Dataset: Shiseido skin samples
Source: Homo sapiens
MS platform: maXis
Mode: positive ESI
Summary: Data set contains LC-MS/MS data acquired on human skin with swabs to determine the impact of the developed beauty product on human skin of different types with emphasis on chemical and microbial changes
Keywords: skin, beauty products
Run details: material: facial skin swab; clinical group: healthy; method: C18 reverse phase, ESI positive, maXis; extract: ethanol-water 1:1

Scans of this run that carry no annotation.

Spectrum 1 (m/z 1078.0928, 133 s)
157.084	999
157.049	215
158.054	175
858.639	118
655.626	92
937.697	78
906.633	69
941.751	64
581.997	49
434.978	46
157.127	31
732.748	28
866.711	28

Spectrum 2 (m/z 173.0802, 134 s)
156.979	999
150.026	918
109.101	645
155.983	545
96.992	318
124.973	291

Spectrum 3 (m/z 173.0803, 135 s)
173.080	999
156.969	302
148.047	180
134.978	145
130.039	118
109.056	112
124.975	112
84.961	109
138.962	102
155.015	95
157.084	18

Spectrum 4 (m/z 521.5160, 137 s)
507.503	999
498.493	592
509.993	340
299.974	230
506.912	228
364.305	203
509.516	197
389.305	195
294.900	179
496.782	165
451.463	159
519.493	147
442.481	145
359.200	142
480.495	130
478.946	108
392.844	106
475.279	98
502.508	43
359.985	37
500.841	33
460.488	24

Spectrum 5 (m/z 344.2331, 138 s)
327.203	999
307.282	222
127.113	210
284.842	198
246.968	169
288.931	164
286.929	162
299.186	162
328.201	154
306.880	140
301.027	121
327.167	89
342.254	77
327.389	48
110.849	46

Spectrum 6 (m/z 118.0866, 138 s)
118.086	999
116.012	27

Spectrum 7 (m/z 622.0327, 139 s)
622.029	999
269.937	135
413.980	114
249.900	110
602.771	87
540.010	75
288.890	72
464.875	72
265.947	71
559.289	68
454.791	66
228.905	64
475.988	62
535.386	58
287.073	57
587.972	56
604.764	54
476.993	53
558.019	53
312.017	52
395.968	51
484.812	51
395.127	48
331.956	45
267.934	45
285.954	43
289.937	43
290.930	43

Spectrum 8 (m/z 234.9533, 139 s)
234.952	999
195.122	314
219.013	314
179.039	293
212.940	276
207.040	248
225.066	224
216.940	185
133.087	147
189.045	63
217.946	52

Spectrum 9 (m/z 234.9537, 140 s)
234.955	999
225.072	291
219.057	210
216.945	153
217.016	143
207.050	140
181.034	132
225.966	99

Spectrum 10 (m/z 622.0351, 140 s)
622.029	999
567.749	197
391.982	192
319.034	152
479.833	152
602.130	152
455.975	150
329.962	149
412.039	145
415.967	145
365.847	136
291.925	134
373.968	134
227.916	131
371.966	127
558.010	122
452.413	120
205.986	104
539.988	100
585.791	100
188.003	97
436.820	72
477.968	41

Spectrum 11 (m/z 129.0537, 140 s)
129.051	999
129.234	84

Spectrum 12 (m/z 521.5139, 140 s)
507.512	999
498.481	821
516.514	417
509.491	303
349.092	281
498.992	267
372.880	220
500.831	211
459.152	209
489.334	209
296.839	203
320.023	186
480.491	178
301.928	175
371.951	170
508.040	161
480.452	156
277.830	150
250.909	145
470.822	145
426.421	109
314.849	106
493.112	106
500.495	95
502.158	95
435.923	89
507.597	53

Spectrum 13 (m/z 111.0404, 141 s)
100.032	999
88.024	510
97.028	407
108.892	82
100.923	45

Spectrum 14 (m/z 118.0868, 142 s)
118.087	999
116.969	234
117.966	184
118.038	130

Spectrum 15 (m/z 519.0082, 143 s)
507.493	999
489.502	483
395.484	427
360.872	423
451.131	350
474.826	350
506.840	326
446.834	302
451.494	294
448.971	286
441.992	266
341.935	262
440.354	250
433.945	189
378.848	185
246.916	173
516.231	157
427.996	153
376.817	149
418.830	141
330.877	101
516.495	68
517.335	68
460.954	60

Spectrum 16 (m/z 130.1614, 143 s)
130.158	999
84.958	144
77.998	133
111.018	110
113.965	98

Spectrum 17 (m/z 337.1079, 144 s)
337.107	999
332.395	130
311.878	111
282.859	107
291.905	106
89.068	105
308.911	91
299.884	85
310.902	83
329.884	75
308.873	71
209.029	62
196.065	59
319.283	53
315.157	50
303.909	43

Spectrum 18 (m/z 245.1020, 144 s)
245.101	999
227.943	193
229.153	114

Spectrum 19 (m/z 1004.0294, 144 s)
943.992	999
944.995	160
883.008	126
982.589	104
912.615	98
166.021	95
603.647	91
909.659	86
715.050	79
596.775	67
241.807	65
876.008	65
789.975	59
943.918	57
157.085	51
637.938	44
656.673	41
399.461	23

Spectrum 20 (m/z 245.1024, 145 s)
245.104	999
169.082	318
180.944	284
186.092	261
218.120	225
227.021	212
228.013	149
238.848	76
243.120	46

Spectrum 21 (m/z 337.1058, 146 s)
337.108	999
230.955	225
304.144	209
292.085	202
262.860	156

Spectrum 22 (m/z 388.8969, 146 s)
371.223	999
89.060	252
359.881	192
216.054	186
279.167	180
388.902	176
292.903	153
167.030	149
274.918	149
368.878	145
347.889	143
359.240	141
387.243	141
372.212	139
374.234	137
133.087	135
303.914	135
332.866	121
353.242	121
259.181	111
296.844	79
314.859	63
184.135	36

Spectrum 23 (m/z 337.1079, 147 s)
337.111	999
266.845	150
231.078	139
267.168	136
234.990	95
335.245	81
162.007	60
335.128	16

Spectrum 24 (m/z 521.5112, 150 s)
507.501	999
508.009	481
498.490	459
372.934	373
454.816	281
442.870	267
505.840	267
249.861	240
498.304	211
451.484	205
395.465	200
400.851	192
320.918	184
505.272	181
501.729	173
457.995	167
498.993	162
519.006	146
438.854	138
482.924	105
358.961	97
455.189	89
474.884	32

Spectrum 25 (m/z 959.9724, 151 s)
959.971	999
480.502	95
950.085	95
441.499	87
781.681	69
411.029	66
525.966	52
565.959	52
593.341	52
745.684	51
817.673	49
566.032	43
958.365	38
930.667	31
854.626	26
833.158	25
646.230	25
832.204	25
957.982	21
878.720	18
790.631	9

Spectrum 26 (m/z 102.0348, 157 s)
84.959	999
88.023	996
79.018	304

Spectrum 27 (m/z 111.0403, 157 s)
99.534	999
90.526	581
88.024	465
92.985	220
88.521	218
97.028	214
98.510	170
99.609	48
99.593	38
99.511	28

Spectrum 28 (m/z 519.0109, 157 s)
498.487	999
507.507	980
451.486	813
509.990	455
433.948	389
498.609	322
368.889	316
498.979	294
339.853	288
458.375	288
324.929	285
258.962	281
489.492	275
502.255	266
499.162	262
387.850	259
321.937	240
266.926	237
386.477	231
445.203	228
475.237	221
413.267	199
510.507	199
492.016	190
322.951	168
500.953	145
507.862	139
472.834	130

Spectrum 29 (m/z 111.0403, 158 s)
97.029	999
99.015	975
100.038	531
102.989	517
78.896	478
96.009	405
87.003	294
88.020	232

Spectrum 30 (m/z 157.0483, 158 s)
157.047	999
133.979	574
106.968	277
142.984	212
126.042	194
84.960	156
126.010	156

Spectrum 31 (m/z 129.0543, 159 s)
129.054	999
83.085	117

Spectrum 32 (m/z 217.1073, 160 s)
217.104	999
157.047	197
198.042	99
199.993	83

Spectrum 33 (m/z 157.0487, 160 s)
133.978	999
157.048	954
128.077	268
138.994	196

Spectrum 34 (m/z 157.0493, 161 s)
157.047	999
133.982	310
90.975	211
139.960	192

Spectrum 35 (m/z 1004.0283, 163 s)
943.991	999
436.355	123
564.034	113
944.990	100
775.318	86
923.010	74
946.970	74
764.345	70
285.882	67
1000.828	61
640.673	60
944.213	60
960.613	54
433.922	44
796.701	42
806.632	42

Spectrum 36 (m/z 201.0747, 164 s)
201.075	999
174.973	95
183.937	94
194.990	89
177.989	86
189.000	84
109.046	64
184.970	62

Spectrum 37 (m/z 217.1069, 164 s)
217.104	999
157.048	114
173.083	111
201.952	92
157.085	64
195.019	55
191.031	52

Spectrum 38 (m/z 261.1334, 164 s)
261.132	999
183.033	106
195.002	104
233.031	89
259.245	85
203.117	60
219.247	25

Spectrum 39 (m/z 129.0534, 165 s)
129.051	999
83.050	172
113.060	121
92.949	99

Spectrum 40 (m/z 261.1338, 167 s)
261.131	999
248.942	164
220.938	122
79.023	112
237.069	82
215.009	79
135.003	78
203.901	42
174.998	24

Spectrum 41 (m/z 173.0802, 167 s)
173.081	999
151.990	230
133.980	167
164.958	167
156.973	113

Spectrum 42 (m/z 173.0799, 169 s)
173.078	999
133.987	163
132.001	87

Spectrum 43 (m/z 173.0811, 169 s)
173.079	999
149.941	99
135.961	82
167.948	56

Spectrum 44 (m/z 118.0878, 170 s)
118.087	999
82.024	122
107.017	111

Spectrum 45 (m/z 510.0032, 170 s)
507.503	999
446.170	498
474.345	319
387.903	316
429.815	310
498.499	294
508.000	287
390.885	281
395.486	236
490.950	230
442.483	227
474.811	217
370.807	214
398.852	211
410.827	207
454.930	201
380.823	182
293.237	175
400.882	172
279.784	160
245.935	153
477.234	147
422.799	137
455.890	99
435.907	83
394.833	70
449.724	48

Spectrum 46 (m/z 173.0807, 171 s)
173.081	999
106.966	164
133.979	156
128.111	112
156.964	95
149.944	87
117.887	24

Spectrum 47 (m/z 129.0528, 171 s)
129.056	999
114.025	371
111.972	121

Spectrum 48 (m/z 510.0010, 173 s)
507.496	999
206.098	495
321.924	491
453.004	487
380.885	439
395.485	370
212.017	357
480.313	353
488.965	329
364.911	325
507.999	321
319.931	313
148.995	305
438.842	288
498.494	280
397.823	276
320.915	272
440.003	264
456.849	264
380.838	235
413.017	227
435.942	223
490.842	203
485.002	179
454.820	154
365.860	142
453.975	73
489.840	49

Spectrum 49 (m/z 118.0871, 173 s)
118.086	999

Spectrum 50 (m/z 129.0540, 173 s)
129.053	999
127.029	479
116.003	49

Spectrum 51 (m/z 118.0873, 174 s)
118.086	999
115.543	428
101.030	275
98.511	95
